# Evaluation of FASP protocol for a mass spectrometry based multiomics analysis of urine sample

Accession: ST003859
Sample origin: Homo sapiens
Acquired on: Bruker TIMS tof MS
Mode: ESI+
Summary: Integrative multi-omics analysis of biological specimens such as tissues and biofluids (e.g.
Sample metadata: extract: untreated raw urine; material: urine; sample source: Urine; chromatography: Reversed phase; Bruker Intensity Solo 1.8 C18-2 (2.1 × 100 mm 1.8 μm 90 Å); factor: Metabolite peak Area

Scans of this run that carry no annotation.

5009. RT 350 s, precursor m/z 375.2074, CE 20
#Mass,Intensity
41.045,36
44.049,70
56.048,46
60.080,42
67.055,41
70.027,79
70.064,37
72.078,56
85.026,74
113.059,38
118.062,57
130.075,41
137.023,81
144.042,36
152.104,84
158.056,36
164.105,36
179.066,54
180.077,50
180.100,58
181.056,45
183.086,69
183.110,41
184.090,45
197.062,100
199.056,54
199.114,36
201.121,41
211.142,36
224.092,44
242.091,35
254.099,39
308.113,65
309.179,78
339.185,41
367.153,51

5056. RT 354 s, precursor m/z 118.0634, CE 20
#Mass,Intensity
41.038,31
43.054,8
50.016,13
51.022,19
53.002,27
63.024,19
65.037,65
89.037,24
90.044,19
91.053,100
92.057,19
103.053,14
116.058,18
118.062,88

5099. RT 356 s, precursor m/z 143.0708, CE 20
#Mass,Intensity
50.015,43
51.022,37
52.030,5
53.038,24
55.054,4
62.015,8
63.022,43
64.030,9
65.037,33
66.044,7
75.023,7
81.056,7
89.036,20
90.044,9
91.052,4
115.053,100
116.059,33
117.054,13
117.068,24
127.053,12
131.050,5
140.048,11
141.054,12
143.070,72

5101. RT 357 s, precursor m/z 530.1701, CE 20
#Mass,Intensity
118.063,5
132.079,6
144.079,13
146.058,40
147.061,5
159.090,6
188.068,100
189.072,6
205.095,64
206.098,7

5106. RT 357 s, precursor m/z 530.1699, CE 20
#Mass,Intensity
118.063,8
144.078,8
146.058,45
147.061,5
159.089,6
170.057,6
188.068,100
189.071,12
205.094,68
206.097,8

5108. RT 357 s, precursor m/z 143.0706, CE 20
#Mass,Intensity
50.015,13
51.022,44
52.030,5
53.001,5
53.037,7
63.022,41
65.038,31
66.033,6
66.046,7
75.023,7
77.038,17
89.036,28
90.044,5
91.052,6
102.031,4
102.045,5
103.052,12
115.052,100
116.055,9
117.054,12
117.068,12
127.053,5
128.048,13
141.053,7
143.071,71

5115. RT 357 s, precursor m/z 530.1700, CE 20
#Mass,Intensity
118.062,6
132.078,4
144.078,7
146.058,39
159.090,5
188.068,100
189.072,10
205.095,65

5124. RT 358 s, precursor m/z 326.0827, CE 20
#Mass,Intensity
53.039,4
85.027,9
104.048,12
132.043,100
133.046,8

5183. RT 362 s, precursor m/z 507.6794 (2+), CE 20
#Mass,Intensity
55.017,4
86.095,4
124.049,9
132.042,56
133.046,4
136.074,8
150.053,16
181.069,100
182.072,10

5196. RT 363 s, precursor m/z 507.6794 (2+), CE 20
#Mass,Intensity
43.029,6
44.048,13
70.065,6
74.004,13
85.026,8
104.046,7
120.043,5
124.049,39
132.043,68
133.046,6
136.074,10
145.098,5
145.121,8
149.059,6
151.050,6
181.071,100
182.073,29
182.086,7
203.080,7
207.144,7
208.551,7
233.092,10
240.138,6
277.070,8
287.214,6
288.933,6
294.147,5
327.091,6
328.090,8
391.542,9
393.205,6
488.305,6
493.681,7
549.229,6
613.289,6
868.302,6

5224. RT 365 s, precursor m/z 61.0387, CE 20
#Mass,Intensity
45.871,23
51.993,100

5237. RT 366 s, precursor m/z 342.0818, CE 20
#Mass,Intensity
43.017,9
88.020,10
110.031,6
132.043,100
133.048,8
134.026,13
150.053,12
167.056,5

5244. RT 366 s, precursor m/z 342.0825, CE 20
#Mass,Intensity
43.017,10
58.993,4
70.064,9
88.020,15
104.047,9
110.033,5
132.042,100
134.025,11
150.052,13
164.068,11
165.071,6
167.054,11
176.035,11

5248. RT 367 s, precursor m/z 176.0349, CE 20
#Mass,Intensity
40.289,100
49.881,100
56.629,100
69.620,100
93.199,100
106.176,100
128.545,100
138.122,100
155.323,100
161.377,100

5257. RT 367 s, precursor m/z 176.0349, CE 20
#Mass,Intensity
43.017,56
46.017,74
58.996,75
59.031,15
76.897,15
97.984,15
126.935,15
131.061,100
151.069,15
160.038,89
161.102,15

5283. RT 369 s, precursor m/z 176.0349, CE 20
#Mass,Intensity
41.038,100
44.979,87
53.000,44
63.021,92
106.037,71
109.085,17
116.061,77
146.060,92

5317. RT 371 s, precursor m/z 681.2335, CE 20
#Mass,Intensity
120.079,6
148.109,23
164.069,28
165.071,7
166.077,6
176.036,5
176.067,20
188.067,5
189.105,6
192.099,7
209.128,6
212.966,7
225.060,6
255.107,10
263.134,7
273.341,6
274.084,8
281.108,6
293.142,7
330.148,7
339.168,13
340.098,16
340.165,6
343.043,6
343.092,6
384.186,100
385.196,15
452.000,6
487.139,6
493.218,7
560.215,80
560.248,10
561.218,39
562.226,13
585.342,7
681.234,8

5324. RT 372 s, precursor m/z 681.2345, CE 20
#Mass,Intensity
141.019,6
164.066,8
169.032,4
176.067,21
185.132,4
191.066,4
209.125,7
213.122,4
221.077,5
233.136,5
236.096,5
242.113,7
263.136,6
267.109,4
271.044,6
330.142,5
339.168,10
340.065,4
340.101,7
343.099,6
352.095,7
358.109,5
365.226,5
384.186,71
385.191,29
406.099,10
406.211,4
480.119,6
485.163,5
560.217,100
560.252,6
561.219,46
681.235,16

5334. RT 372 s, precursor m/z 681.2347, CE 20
#Mass,Intensity
103.037,10
120.079,6
124.041,6
149.114,8
151.036,13
154.127,5
168.099,7
176.034,7
176.070,31
181.066,5
192.102,6
195.060,5
195.110,7
209.125,6
235.096,8
255.106,11
262.047,6
263.137,6
286.136,7
296.128,12
297.058,7
303.099,7
308.146,7
311.047,5
330.143,16
330.171,5
339.167,20
342.085,6
353.164,6
384.186,100
385.191,28
506.207,9
529.660,6
560.217,71
561.222,41
562.221,14

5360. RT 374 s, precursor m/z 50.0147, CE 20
#Mass,Intensity
45.213,9
50.014,100

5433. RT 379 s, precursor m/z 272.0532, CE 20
#Mass,Intensity
41.038,63
42.034,36
43.018,70
46.064,100
53.041,45
55.016,45
55.057,64
56.026,45
57.033,53
59.048,64
67.055,50
72.081,55
86.031,39
100.018,51
105.069,86
106.063,42
116.060,48
121.064,61
125.025,51
128.049,46
130.049,53
132.078,43
133.062,61
140.999,85
142.083,38
148.038,41
156.064,37
161.102,59
167.013,75
167.052,53
179.066,57
185.097,39
186.020,44
199.073,39
254.244,58
256.059,40

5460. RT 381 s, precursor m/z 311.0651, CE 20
#Mass,Intensity
42.033,9
43.017,10
43.054,4
44.049,5
45.033,9
48.109,5
56.049,9
57.033,6
60.043,9
60.079,8
62.059,4
74.007,5
84.041,5
85.025,7
97.009,5
108.042,4
122.025,8
130.048,7
134.059,4
136.036,4
145.072,4
148.034,6
151.071,6
152.014,24
162.021,5
173.044,4
178.030,7
180.009,100
181.013,7
206.025,17
269.054,11

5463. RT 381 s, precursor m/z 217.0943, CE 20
#Mass,Intensity
43.017,53
44.020,58
44.050,100
44.068,69
44.979,45
46.974,63
51.022,55
53.037,11
54.032,38
55.052,72
56.941,38
57.033,33
67.053,55
70.034,16
71.066,56
73.083,58
87.042,60
90.044,36
100.072,49
112.075,40
118.061,52
120.078,56
120.094,52
129.073,27
154.067,37
160.094,27
171.089,56
176.738,20
182.093,19
182.152,36
188.079,28
200.163,82

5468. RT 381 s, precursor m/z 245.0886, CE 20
#Mass,Intensity
41.038,18
43.053,25
44.049,52
52.467,20
55.017,20
56.049,60
57.032,23
57.070,35
58.027,15
60.044,20
60.080,20
65.037,33
67.052,18
69.069,71
70.028,80
74.059,15
76.073,15
85.018,14
85.027,100
86.095,16
95.085,17
133.098,21
144.100,20
146.075,20
147.040,15
158.060,16
163.059,28
164.069,27
165.078,20
167.105,19
176.067,23
182.077,25
198.147,47
201.123,15
210.147,27
228.157,16

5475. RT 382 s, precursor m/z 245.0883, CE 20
#Mass,Intensity
43.018,29
43.056,38
44.051,23
55.052,53
56.049,88
57.033,44
57.070,25
58.064,47
59.036,21
60.080,96
67.053,35
70.028,100
71.050,23
72.051,23
74.059,24
79.055,24
85.028,86
86.097,51
109.100,33
111.044,20
115.053,27
117.055,23
117.787,22
135.066,20
160.075,23
164.066,24
184.058,23
187.070,26
187.095,23
192.134,30
197.100,33
198.146,52
201.157,27
203.083,25
210.145,45
228.100,24

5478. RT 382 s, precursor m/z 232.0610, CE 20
#Mass,Intensity
41.038,81
42.034,35
43.017,100
43.053,43
46.064,44
53.003,44
54.041,32
65.040,41
69.031,12
74.005,34
74.058,48
83.047,47
86.096,32
95.014,22
95.865,13
107.050,26
112.077,33
115.019,34
119.013,50
121.038,23
131.084,35
144.044,38
147.066,38
158.056,32
188.069,41
189.133,56
191.084,30
198.017,40
202.873,20

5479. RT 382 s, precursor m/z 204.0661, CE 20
#Mass,Intensity
43.018,86
44.978,24
53.037,42
67.040,37
69.923,7
105.031,41
111.887,7
127.052,51
132.041,100
133.050,44
160.038,23
178.045,9
188.998,15
201.179,7

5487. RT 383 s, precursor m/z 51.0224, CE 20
#Mass,Intensity
50.014,100
51.022,18

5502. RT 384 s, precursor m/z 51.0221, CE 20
#Mass,Intensity
47.764,9
51.022,100

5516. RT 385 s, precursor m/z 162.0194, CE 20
#Mass,Intensity
50.014,88
57.070,69
70.950,19
107.048,62
129.917,19
146.081,100

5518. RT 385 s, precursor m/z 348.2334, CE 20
#Mass,Intensity
43.053,13
44.048,22
46.029,20
55.017,18
57.052,14
60.043,17
60.080,13
61.027,19
61.038,27
67.053,15
70.064,18
74.058,17
85.026,16
109.047,18
127.108,15
141.065,16
146.057,14
154.047,18
157.067,12
160.094,14
162.021,17
178.997,15
179.037,20
183.116,13
187.109,17
190.098,17
194.054,12
202.043,19
221.092,13
230.132,15
234.135,15
256.077,18
256.172,14
319.146,14
332.172,16
348.234,100

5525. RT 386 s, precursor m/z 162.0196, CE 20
#Mass,Intensity
53.037,33
55.018,44
78.033,100
79.082,10
83.011,43
84.968,10
105.066,45
106.060,10
106.854,10

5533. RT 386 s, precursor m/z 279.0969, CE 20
#Mass,Intensity
44.049,83
45.033,100
46.027,60
46.070,42
51.021,42
54.033,55
55.017,59
55.054,53
63.006,60
70.029,67
74.022,40
81.035,51
83.085,72
85.027,65
85.063,42
88.039,64
107.048,48
113.002,44
116.999,40
117.054,66
136.037,59
147.056,41
148.072,51
154.062,39
158.970,51
160.052,55
162.999,65
166.065,54
169.072,51
185.046,54
191.033,69
205.010,58
206.084,48
210.072,58
234.073,42
250.061,56

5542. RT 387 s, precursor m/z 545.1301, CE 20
#Mass,Intensity
122.027,26
129.069,16
130.048,100
131.044,21
135.053,10
137.058,14
153.064,22
155.043,13
159.025,10
160.094,9
162.055,12
168.009,8
169.058,8
177.052,17
177.999,9
181.059,9
190.014,9
196.110,13
197.133,10
202.081,9
226.085,10
235.955,9
245.056,10
249.095,9
251.042,10
271.105,12
298.046,28
305.061,9
317.108,46
326.076,9
332.184,10
374.131,13
409.072,11
470.098,29
527.102,9
545.135,29

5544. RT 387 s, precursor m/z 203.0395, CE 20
#Mass,Intensity
43.017,45
50.013,48
53.038,100
58.037,37
59.075,67
67.053,64
85.991,10
97.996,10
113.037,59
120.907,10
129.906,10
132.081,65
186.109,64

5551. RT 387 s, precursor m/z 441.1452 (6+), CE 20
#Mass,Intensity
41.041,16
43.018,12
44.020,11
45.033,43
57.033,21
70.064,15
73.030,14
84.047,20
85.046,14
113.022,22
114.064,10
121.064,10
130.048,61
136.073,22
165.014,10
169.031,10
179.026,10
184.935,10
219.108,18
225.095,11
247.098,18
249.067,12
261.081,11
265.096,12
265.117,15
269.108,12
271.151,12
287.083,17
288.067,100
289.071,18
304.619,11
305.093,12
312.115,11
406.106,12
423.135,25
424.137,14

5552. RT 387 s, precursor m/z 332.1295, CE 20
#Mass,Intensity
41.039,16
43.017,60
44.049,69
55.016,47
55.056,16
56.057,28
57.069,14
60.080,16
73.028,19
83.084,20
86.061,15
86.095,18
90.089,19
112.020,14
121.061,23
137.099,15
138.090,39
141.063,18
144.051,18
146.057,14
147.111,14
150.981,13
156.099,100
157.099,13
167.086,14
169.025,14
169.060,14
174.149,13
188.147,15
190.070,18
206.125,14
225.043,15
275.108,15
276.113,14
309.143,15
313.207,13

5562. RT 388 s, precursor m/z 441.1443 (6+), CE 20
#Mass,Intensity
41.038,18
43.018,8
43.054,11
44.050,9
45.033,19
57.069,11
73.027,8
83.060,15
84.043,26
84.079,11
91.054,13
108.079,8
119.083,8
130.048,48
131.080,9
135.080,8
136.073,13
137.077,10
139.960,9
145.062,9
159.031,8
176.067,10
178.572,10
183.112,9
205.066,8
207.060,10
212.091,9
229.094,8
247.105,8
261.159,9
264.140,10
265.114,11
287.083,14
288.067,100
306.088,16
423.133,31

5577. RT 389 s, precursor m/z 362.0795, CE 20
#Mass,Intensity
42.033,19
43.017,20
55.054,17
57.033,15
60.079,14
76.022,21
82.036,19
119.083,14
130.062,17
139.073,19
143.021,19
158.056,23
164.987,13
167.103,18
169.046,21
170.062,17
185.080,14
186.053,100
187.053,13
193.074,23
204.054,13
211.898,17
213.122,15
226.127,13
241.109,14
244.115,14
264.061,12
283.100,13
301.112,17
303.083,14
308.105,15
311.086,16
335.006,14
345.072,13
345.101,14
362.081,45

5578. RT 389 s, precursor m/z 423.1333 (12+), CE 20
#Mass,Intensity
55.053,79
80.056,74
85.026,40
91.051,68
97.062,62
113.020,63
120.079,92
123.042,72
141.016,100
147.040,46
152.116,42
153.129,55
160.106,53
163.196,53
169.096,44
175.146,80
186.042,46
199.018,40
203.079,46
223.104,95
228.090,49
241.080,59
243.036,44
247.053,92
247.105,77
247.164,41
248.057,70
248.089,44
249.128,45
259.125,57
287.083,63
288.067,87
297.005,43
361.135,49
369.168,56
419.099,43
